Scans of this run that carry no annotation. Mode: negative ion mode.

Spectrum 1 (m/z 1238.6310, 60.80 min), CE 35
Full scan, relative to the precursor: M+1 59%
951.5319:3 1064.5703:60 1106.2635:2 1128.3553:3 1132.5343:5 1134.5969:34 1158.6133:100 1176.7581:20 1220.4967:40 1221.5529:3

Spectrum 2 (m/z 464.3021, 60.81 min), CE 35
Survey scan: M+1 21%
353.4247:3 402.4749:100 418.4887:6 420.2957:26 426.1840:3 428.1234:10 429.2884:2 446.4448:23

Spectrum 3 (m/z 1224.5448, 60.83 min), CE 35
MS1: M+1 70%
1050.5416:4 1120.6221:3 1144.5099:36 1206.4109:100

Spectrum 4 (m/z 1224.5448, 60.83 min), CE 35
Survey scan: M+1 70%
1050.5607:5 1120.5625:4 1144.5371:37 1206.4027:100 1207.4094:6

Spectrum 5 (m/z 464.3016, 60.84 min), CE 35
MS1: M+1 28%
382.4724:3 384.4607:4 400.3089:8 402.3553:100 403.3483:5 418.1230:2 420.3618:21 426.0831:2 428.2315:8 446.3720:30 447.3428:2

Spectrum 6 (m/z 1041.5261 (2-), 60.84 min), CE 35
374.3916:10 703.8348:100 704.5897:33 761.4651:5 883.4458:9 884.2018:7 904.2406:6 937.6877:7 959.6348:7 960.3146:5 1011.2993:13 1024.2550:7 1033.0415:15 1408.7859:6 1691.7155:12 1692.9055:7 1708.8781:9 1709.8269:7

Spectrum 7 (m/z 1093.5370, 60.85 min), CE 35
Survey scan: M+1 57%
1050.4722:18 1051.6384:32 1058.4995:2 1059.4534:3 1076.5220:30 1077.5150:100

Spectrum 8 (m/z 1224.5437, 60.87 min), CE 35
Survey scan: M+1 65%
1050.5791:5 1120.5762:4 1144.5049:36 1202.4546:3 1206.4855:100

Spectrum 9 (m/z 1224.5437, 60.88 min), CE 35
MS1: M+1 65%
1050.5791:4 1120.4944:4 1144.5438:39 1145.5426:2 1206.4080:100 1207.3584:7

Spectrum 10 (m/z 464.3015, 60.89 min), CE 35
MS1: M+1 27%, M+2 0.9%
384.3624:3 400.4287:10 402.3509:100 403.4775:3 420.3241:16 421.0712:2 428.1918:4 446.3867:34

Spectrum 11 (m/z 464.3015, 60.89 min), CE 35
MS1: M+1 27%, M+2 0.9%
353.2588:3 384.4521:9 401.4920:9 402.4263:100 404.7891:2 419.1398:5 420.4373:32 421.4310:11 429.2794:3 446.3782:33 447.3360:24 448.1678:2

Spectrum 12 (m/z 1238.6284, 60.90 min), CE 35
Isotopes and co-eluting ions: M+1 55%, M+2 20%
921.8373:3 936.6888:3 951.4617:2 1064.7292:38 1128.7542:2 1132.7542:7 1134.6248:26 1158.6079:100 1176.6780:16 1178.6086:5 1220.5662:34 1223.3899:3

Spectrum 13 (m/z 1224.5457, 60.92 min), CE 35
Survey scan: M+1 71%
1050.6150:4 1120.4922:4 1144.5392:43 1202.1433:9 1202.7561:2 1206.4565:100

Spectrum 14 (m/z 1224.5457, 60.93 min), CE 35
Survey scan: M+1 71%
1050.5166:3 1120.5657:3 1144.5431:34 1145.5585:5 1202.8229:9 1206.4221:100 1207.4209:12

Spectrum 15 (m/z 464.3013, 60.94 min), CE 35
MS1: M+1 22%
384.4336:4 400.4303:7 402.3561:100 420.2602:24 421.4117:6 446.4221:25 447.3810:13

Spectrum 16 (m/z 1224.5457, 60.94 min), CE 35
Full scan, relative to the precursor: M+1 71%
1051.6074:3 1145.4871:39 1146.5447:10 1185.9934:5 1189.4331:2 1203.8259:11 1207.4238:100 1208.4702:22

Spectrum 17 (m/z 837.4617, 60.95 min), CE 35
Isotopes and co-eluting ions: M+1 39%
550.5519:6 663.4103:5 731.4410:2 733.6862:15 757.4863:100 775.5169:9 819.3327:26

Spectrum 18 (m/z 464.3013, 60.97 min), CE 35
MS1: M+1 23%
367.3068:2 384.4153:5 385.4096:6 400.4143:5 402.4107:74 403.4676:100 419.2683:2 420.3642:16 421.3326:15 422.3805:2 427.4558:3 429.3321:4 446.3497:17 447.3181:24

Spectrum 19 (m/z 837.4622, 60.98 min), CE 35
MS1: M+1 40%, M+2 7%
550.4495:4 663.6658:5 733.5517:20 757.4778:100 775.4725:10 777.5093:2 801.3394:3 819.4495:23

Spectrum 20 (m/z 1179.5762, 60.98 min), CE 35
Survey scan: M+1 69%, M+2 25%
431.3191:18 546.4363:5 747.5356:3 772.3860:4 790.4730:13 857.4829:3 875.4258:12 960.5524:2 1060.6306:13 1104.5806:20 1117.6581:3 1161.6003:100

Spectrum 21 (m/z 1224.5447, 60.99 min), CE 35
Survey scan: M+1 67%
1051.5598:3 1121.6812:2 1144.8866:3 1145.5210:33 1146.6245:20 1185.9353:4 1203.7065:30 1204.5072:3 1206.7906:4 1207.4309:100 1208.4442:47

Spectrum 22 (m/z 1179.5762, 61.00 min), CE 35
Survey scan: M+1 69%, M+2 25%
431.2787:16 546.3574:7 747.4978:3 772.4242:4 790.4089:10 791.3827:3 857.6819:3 861.4314:3 875.4114:17 876.5493:7 960.7301:5 1060.5658:8 1061.5667:8 1104.5098:13 1105.5896:11 1118.5715:2 1161.5319:100 1162.6206:56

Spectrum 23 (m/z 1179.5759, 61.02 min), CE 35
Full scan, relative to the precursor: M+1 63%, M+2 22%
431.3449:13 528.3486:3 546.4171:8 746.5067:2 747.5184:3 790.4084:18 861.5784:5 875.5671:19 975.5034:3 1060.5984:16 1086.6307:2 1104.5853:23 1117.6124:4 1135.5969:3 1161.6111:100

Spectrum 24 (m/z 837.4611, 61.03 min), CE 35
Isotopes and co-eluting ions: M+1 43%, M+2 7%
550.4998:6 663.4448:5 731.6562:3 733.5495:20 757.5119:100 775.3685:13 819.3264:27

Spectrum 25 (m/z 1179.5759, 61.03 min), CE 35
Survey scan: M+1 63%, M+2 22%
431.3469:14 432.2184:3 546.4697:5 772.3902:3 790.5089:12 791.5363:5 858.4976:4 861.3490:3 862.5930:3 875.4862:16 876.5857:7 1060.5330:13 1061.5884:8 1104.5363:17 1105.6486:9 1117.5845:3 1161.5259:100 1162.6096:58

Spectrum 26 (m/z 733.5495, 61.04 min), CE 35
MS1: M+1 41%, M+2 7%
673.6177:100

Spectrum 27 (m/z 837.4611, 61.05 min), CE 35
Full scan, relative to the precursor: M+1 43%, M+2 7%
550.3899:3 551.3815:2 732.5370:3 733.5771:15 734.6736:8 757.4761:100 758.5079:57 775.4103:11 776.5081:5 777.1702:4 779.9245:4 798.2225:2 819.3094:33 820.4244:20 823.6633:2

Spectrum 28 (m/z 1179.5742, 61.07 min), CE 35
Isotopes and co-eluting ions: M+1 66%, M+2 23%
431.3282:11 546.4412:5 746.6580:3 789.9547:3 790.6185:12 845.8328:2 857.5494:4 861.4453:2 875.4500:14 1060.5527:18 1104.5652:20 1117.5820:3 1143.7678:2 1161.4868:100

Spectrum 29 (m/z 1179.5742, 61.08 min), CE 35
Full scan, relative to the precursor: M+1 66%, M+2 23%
431.3316:22 546.4850:8 747.6025:4 772.2585:4 790.3793:15 791.3963:4 857.3912:3 861.5563:4 875.5146:15 876.4940:10 1060.5962:13 1061.5774:11 1104.4316:17 1105.6118:11 1117.5814:4 1118.4989:4 1161.5210:100 1162.5541:67

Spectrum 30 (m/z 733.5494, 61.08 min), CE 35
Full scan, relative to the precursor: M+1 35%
645.5932:2 673.5703:100 687.1445:3 693.3604:5 715.0677:2

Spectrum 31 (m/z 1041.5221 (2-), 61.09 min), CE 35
374.2009:6 598.7517:4 703.6393:100 704.6193:10 752.1131:5 853.7994:5 883.2773:11 919.2372:5 959.9736:9 1010.6627:8 1019.8776:6 1032.5028:7 1407.5182:4 1690.6471:6 1691.7555:6 1707.7668:6 1708.5856:4 1937.1301:4

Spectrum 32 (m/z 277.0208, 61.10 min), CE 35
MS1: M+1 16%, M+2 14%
197.0116:100 258.1527:4 259.2359:2

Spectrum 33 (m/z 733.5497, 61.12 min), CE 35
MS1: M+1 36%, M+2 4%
637.8382:4 645.4760:4 673.5781:100 692.9465:6

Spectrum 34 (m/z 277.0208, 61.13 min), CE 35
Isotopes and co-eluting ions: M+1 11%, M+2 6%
197.0063:100 258.1744:5 259.2086:4

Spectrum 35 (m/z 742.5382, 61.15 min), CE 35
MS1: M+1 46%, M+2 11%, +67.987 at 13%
279.3099:2 281.2576:100 384.4667:4 395.1145:2 472.2990:7 478.3859:21 486.3229:3 566.4788:2 567.3425:6 610.7501:8 611.5162:45 612.8209:3 650.1349:3 651.7173:3 655.3103:3 695.6893:8 696.7152:2

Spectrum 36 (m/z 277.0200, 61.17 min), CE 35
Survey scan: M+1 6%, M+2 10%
197.0218:100 258.1916:3

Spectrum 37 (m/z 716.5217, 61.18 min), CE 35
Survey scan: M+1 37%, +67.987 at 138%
253.1741:7 281.3475:100 434.1440:4 452.4216:9 460.4309:2 478.2541:6 480.0198:2 584.4622:4 670.1993:4 672.4496:2 680.3392:3 681.5854:3 683.9789:5 685.7747:2 698.3415:4

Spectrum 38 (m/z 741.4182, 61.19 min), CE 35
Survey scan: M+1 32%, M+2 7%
277.2825:6 279.2126:3 281.1477:2 340.3321:6 365.3851:2 383.1929:10 393.2956:5 471.3046:10 480.3799:5 481.5700:3 566.3828:6 568.2739:5 610.3132:100 611.7170:4 650.7529:3 697.4442:5 714.3270:3 723.6353:5

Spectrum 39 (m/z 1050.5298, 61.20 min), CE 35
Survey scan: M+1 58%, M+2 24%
373.9418:6 674.4567:14 715.5200:6 733.3521:19 803.6769:6 841.5692:10 885.5625:23 918.5331:15 936.4722:6 970.6832:4 988.5723:9 1012.1136:4 1015.5723:4 1020.2124:6 1032.0171:8 1032.6177:100 1033.5719:6 1034.8525:4

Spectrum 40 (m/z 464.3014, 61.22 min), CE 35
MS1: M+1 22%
375.1226:2 384.2472:9 400.4104:9 402.3507:100 403.3227:9 405.9861:5 418.0525:3 420.3900:22 423.7205:5 425.9229:5 428.2325:24 429.1198:3 446.2569:27 446.9366:4

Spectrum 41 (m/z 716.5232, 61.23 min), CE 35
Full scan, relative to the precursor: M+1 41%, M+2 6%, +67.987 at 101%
281.5011:100 357.0515:80

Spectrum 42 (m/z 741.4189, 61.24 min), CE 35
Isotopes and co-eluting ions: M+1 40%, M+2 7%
277.2964:7 280.2166:3 340.3642:10 383.1970:4 393.3580:4 439.4122:5 471.4144:19 480.2667:13 566.4969:19 570.4471:13 594.9830:2 610.4534:100 611.4052:5 672.9354:3 674.4838:3 718.8839:3 722.7683:8 731.8073:3

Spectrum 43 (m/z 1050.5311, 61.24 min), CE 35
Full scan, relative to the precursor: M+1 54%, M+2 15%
374.3186:15 489.4014:10 674.3616:17 715.6034:7 733.5826:23 773.3375:8 785.2703:6 790.4596:8 803.6650:8 841.3665:14 867.4684:7 885.3544:29 918.5972:29 988.5432:8 1022.9031:5 1032.0127:34 1032.6368:100 1033.7854:9

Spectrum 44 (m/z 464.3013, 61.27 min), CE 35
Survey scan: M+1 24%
161.0551:8 340.3745:6 345.2068:11 349.8946:5 382.3308:8 392.1418:8 395.8593:6 400.4327:11 401.3438:11 403.2536:7 407.9731:12 420.4606:100 423.7831:13 426.1649:26 428.2919:86 437.3221:6 446.2621:90 447.4688:30

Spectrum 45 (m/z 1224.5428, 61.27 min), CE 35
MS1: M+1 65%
1050.6420:2 1126.6348:2 1144.6147:60 1188.5757:4 1202.1113:14 1202.8074:8 1206.4595:100

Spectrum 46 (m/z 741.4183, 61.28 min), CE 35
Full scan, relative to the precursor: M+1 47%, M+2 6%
273.1932:4 277.1509:5 340.3533:5 363.4448:2 383.4603:7 384.4178:4 439.3476:2 471.2328:15 472.4794:6 480.4133:8 566.4502:6 570.5558:3 609.8106:3 610.4470:100 693.2021:3

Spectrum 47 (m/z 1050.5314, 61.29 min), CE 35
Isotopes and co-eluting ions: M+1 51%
357.0358:3 374.2737:11 489.2191:8 524.5886:3 674.5293:20 733.3803:17 804.4812:8 863.6393:4 885.4758:31 918.5665:37 927.9307:3 966.1943:3 980.8361:6 987.9812:6 1006.3055:4 1016.7810:6 1032.4900:100 1034.9443:9

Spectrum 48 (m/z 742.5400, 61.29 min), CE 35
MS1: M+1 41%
279.2428:3 281.3204:100 314.1641:3 383.2294:2 384.3028:3 385.3130:3 471.3828:7 472.2612:7 478.4012:17 480.5389:3 511.9673:3 513.1072:2 567.5607:5 610.4615:7 611.4555:45 612.4996:6 696.2306:3 698.5421:2

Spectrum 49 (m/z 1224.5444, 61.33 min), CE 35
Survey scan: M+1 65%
1050.5441:4 1092.4773:3 1144.4811:63 1183.7704:3 1202.0746:18 1202.7048:2 1205.8060:6 1206.4194:100

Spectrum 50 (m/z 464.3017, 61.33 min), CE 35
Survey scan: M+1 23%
210.1331:7 329.0854:11 336.1671:11 357.2677:10 379.3586:9 399.8002:7 400.4460:12 402.4252:72 418.2292:10 420.2985:24 421.0996:21 426.2120:26 428.2564:100 429.3337:16 441.1004:7 444.2097:13 446.1136:18 447.3956:17

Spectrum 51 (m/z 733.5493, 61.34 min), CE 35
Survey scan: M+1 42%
545.7381:2 626.0083:3 639.1928:3 647.0294:2 669.8373:4 673.6039:98 674.6548:100 689.1037:4 693.9323:6

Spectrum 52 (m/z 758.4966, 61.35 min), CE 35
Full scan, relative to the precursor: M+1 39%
255.1684:6 279.2154:6 391.2699:9 409.3690:6 417.3047:6 671.5612:100 712.2191:2 718.4966:3 740.4582:6

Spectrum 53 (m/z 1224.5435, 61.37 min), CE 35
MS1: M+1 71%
1144.5928:51 1188.5448:5 1202.3600:9 1206.4218:100

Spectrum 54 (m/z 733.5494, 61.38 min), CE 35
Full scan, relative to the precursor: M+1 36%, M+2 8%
367.2356:2 646.6229:5 673.6340:66 674.6212:100 703.9475:4 717.0339:4

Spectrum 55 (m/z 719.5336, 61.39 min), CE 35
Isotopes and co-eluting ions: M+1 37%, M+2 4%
282.3130:3 454.1432:3 628.7979:3 659.6038:100 672.7927:4 673.4786:4 679.0383:4 683.6211:2 688.0505:3 701.1015:9

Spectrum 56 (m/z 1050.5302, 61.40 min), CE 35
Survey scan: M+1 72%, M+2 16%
374.1513:12 375.3303:15 489.2681:10 674.4319:12 675.4749:19 715.2459:8 733.4442:16 758.3966:10 805.3306:8 841.7460:15 842.6101:12 885.3837:10 886.4771:17 901.4803:6 919.5319:17 1031.7432:6 1032.6572:58 1033.5347:100

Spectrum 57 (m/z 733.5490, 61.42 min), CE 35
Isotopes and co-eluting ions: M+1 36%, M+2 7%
673.6056:95 674.6342:100 675.3275:3 687.6563:2 702.3011:2

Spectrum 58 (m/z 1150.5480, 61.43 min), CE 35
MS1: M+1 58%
733.5422:3 967.2786:2 1050.6991:6 1114.7087:6 1127.6204:2 1132.5311:100

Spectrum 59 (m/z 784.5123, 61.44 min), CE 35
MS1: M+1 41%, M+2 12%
279.2993:3 281.3065:8 282.1976:2 415.4062:5 417.2443:23 418.3419:6 435.4843:4 623.0233:2 697.4384:100 698.5806:57 723.5361:2 742.3903:3 747.5549:3 767.1581:6 768.8033:2

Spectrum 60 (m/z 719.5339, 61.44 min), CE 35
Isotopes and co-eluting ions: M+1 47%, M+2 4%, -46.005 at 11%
284.1841:2 658.0132:2 659.6556:100 662.0532:2 673.0580:2 677.8592:4 702.0054:2

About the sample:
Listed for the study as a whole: food metagenome, blank sample
MS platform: LTQ-FT (Thermo Fisher Scientific)
Sample: organism: food metagenome; food: Cheeses (processed)
Data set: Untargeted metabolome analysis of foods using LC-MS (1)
